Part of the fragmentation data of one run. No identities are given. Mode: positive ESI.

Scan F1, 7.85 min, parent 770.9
-----
47.2 / 20,
98.3 / 27,
108.0 / 22,
159.0 / 100,
196.3 / 21,
227.0 / 86,
247.1 / 19,
250.6 / 22,
251.1 / 22,
305.2 / 19,
306.1 / 20,
311.7 / 21,
355.1 / 22,
362.9 / 32,
409.2 / 21,
427.3 / 19,
641.6 / 18,
727.5 / 24,
737.5 / 20,
767.7 / 20,
768.1 / 25,
770.5 / 25
-----

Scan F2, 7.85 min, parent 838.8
-----
131.1 / 19,
133.0 / 23,
142.6 / 21,
159.0 / 21,
189.1 / 23,
193.3 / 24,
199.0 / 20,
227.0 / 100,
294.9 / 21,
295.9 / 20,
310.1 / 19,
317.9 / 25,
362.9 / 61,
365.1 / 22,
378.6 / 22,
405.3 / 21,
430.9 / 46,
435.2 / 23,
497.9 / 25,
606.9 / 20,
695.5 / 20,
713.3 / 28
-----

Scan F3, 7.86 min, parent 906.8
-----
87.6 / 24,
88.0 / 19,
137.4 / 23,
156.8 / 28,
157.5 / 19,
159.0 / 20,
226.9 / 100,
228.0 / 20,
255.2 / 23,
289.2 / 19,
290.0 / 19,
294.7 / 19,
295.1 / 23,
430.9 / 23,
431.0 / 18,
488.9 / 18,
533.2 / 18,
613.0 / 19,
647.5 / 18,
678.8 / 18,
839.5 / 18,
906.6 / 25
-----

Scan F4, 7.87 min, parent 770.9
-----
54.2 / 17,
140.5 / 14,
159.0 / 66,
227.0 / 100,
227.0 / 15,
249.1 / 22,
257.1 / 15,
294.1 / 16,
294.9 / 30,
362.9 / 14,
405.3 / 14,
413.3 / 18,
486.3 / 15,
504.7 / 14,
505.2 / 14,
517.4 / 14,
547.3 / 17,
548.8 / 14,
638.6 / 17,
703.5 / 14,
769.3 / 18,
770.7 / 17
-----

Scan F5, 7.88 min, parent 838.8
-----
146.1 / 14,
159.0 / 42,
173.1 / 13,
184.1 / 15,
227.0 / 100,
228.0 / 14,
294.9 / 36,
362.9 / 13,
362.9 / 24,
363.0 / 15,
363.9 / 14,
376.1 / 14,
430.9 / 13,
461.2 / 17,
542.8 / 13,
565.5 / 13,
566.9 / 13,
725.2 / 14,
808.6 / 18,
809.5 / 18,
835.3 / 16,
836.6 / 14
-----

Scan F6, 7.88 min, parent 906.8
-----
53.5 / 21,
148.3 / 19,
226.4 / 18,
227.0 / 100,
235.1 / 17,
361.1 / 19,
362.9 / 35,
363.0 / 15,
395.3 / 16,
460.4 / 20,
464.7 / 17,
498.9 / 19,
500.9 / 16,
529.5 / 20,
615.9 / 17,
616.4 / 17,
621.8 / 16,
667.6 / 16,
681.9 / 16,
763.8 / 16,
863.6 / 22,
906.7 / 19
-----

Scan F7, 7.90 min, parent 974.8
-----
159.0 / 30,
193.1 / 24,
217.1 / 21,
226.9 / 100,
231.0 / 22,
291.2 / 24,
298.9 / 23,
311.1 / 23,
362.9 / 43,
430.9 / 47,
434.9 / 25,
436.1 / 31,
519.4 / 21,
540.4 / 23,
622.1 / 24,
656.8 / 30,
738.8 / 24,
769.3 / 25,
866.7 / 29,
909.7 / 27,
911.7 / 22,
974.7 / 23
-----

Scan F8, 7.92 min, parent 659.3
-----
177.1 / 4,
205.9 / 3,
218.2 / 4,
247.1 / 3,
327.0 / 3,
340.0 / 4,
365.1 / 4,
373.2 / 4,
391.2 / 4,
399.3 / 4,
401.3 / 4,
406.9 / 3,
433.9 / 3,
557.3 / 4,
604.2 / 4,
631.6 / 13,
657.3 / 5,
657.4 / 3,
657.5 / 6,
657.5 / 3,
659.3 / 100,
659.4 / 7
-----

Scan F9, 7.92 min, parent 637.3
-----
135.8 / 8,
147.1 / 31,
159.0 / 10,
163.0 / 9,
181.0 / 8,
227.0 / 12,
237.2 / 7,
239.0 / 7,
337.0 / 75,
338.0 / 26,
339.0 / 7,
393.1 / 37,
394.1 / 13,
469.1 / 22,
470.1 / 9,
525.2 / 38,
526.2 / 14,
526.2 / 11,
581.2 / 100,
582.2 / 29,
583.2 / 10,
584.3 / 7
-----

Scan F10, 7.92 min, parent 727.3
-----
105.7 / 8,
159.0 / 7,
191.0 / 7,
226.9 / 7,
241.1 / 9,
318.9 / 6,
329.1 / 7,
331.1 / 6,
382.8 / 7,
391.2 / 11,
420.5 / 7,
420.9 / 6,
427.2 / 7,
453.3 / 6,
614.7 / 6,
659.3 / 100,
660.3 / 45,
661.3 / 12,
677.4 / 6,
685.4 / 10,
686.4 / 7,
725.6 / 7
-----

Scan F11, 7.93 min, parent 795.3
-----
56.3 / 14,
111.7 / 15,
133.0 / 14,
159.0 / 23,
163.6 / 15,
227.0 / 14,
230.9 / 12,
265.0 / 14,
340.8 / 14,
417.2 / 15,
439.2 / 15,
493.7 / 13,
540.4 / 14,
562.7 / 12,
588.5 / 13,
659.3 / 100,
660.3 / 61,
661.3 / 28,
727.3 / 24,
761.0 / 14,
774.2 / 13,
793.7 / 13
-----

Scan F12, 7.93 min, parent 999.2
-----
91.0 / 23,
132.6 / 22,
139.4 / 21,
159.0 / 53,
160.0 / 26,
195.1 / 27,
226.9 / 100,
243.4 / 20,
253.9 / 22,
303.2 / 20,
305.1 / 20,
360.1 / 26,
361.2 / 26,
361.2 / 22,
361.3 / 30,
363.2 / 27,
430.9 / 36,
573.4 / 22,
613.4 / 22,
659.3 / 44,
660.3 / 22,
840.0 / 20
-----

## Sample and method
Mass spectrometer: maXis
Sample: run type: blank
Dataset: ICBG Stuffs Upload
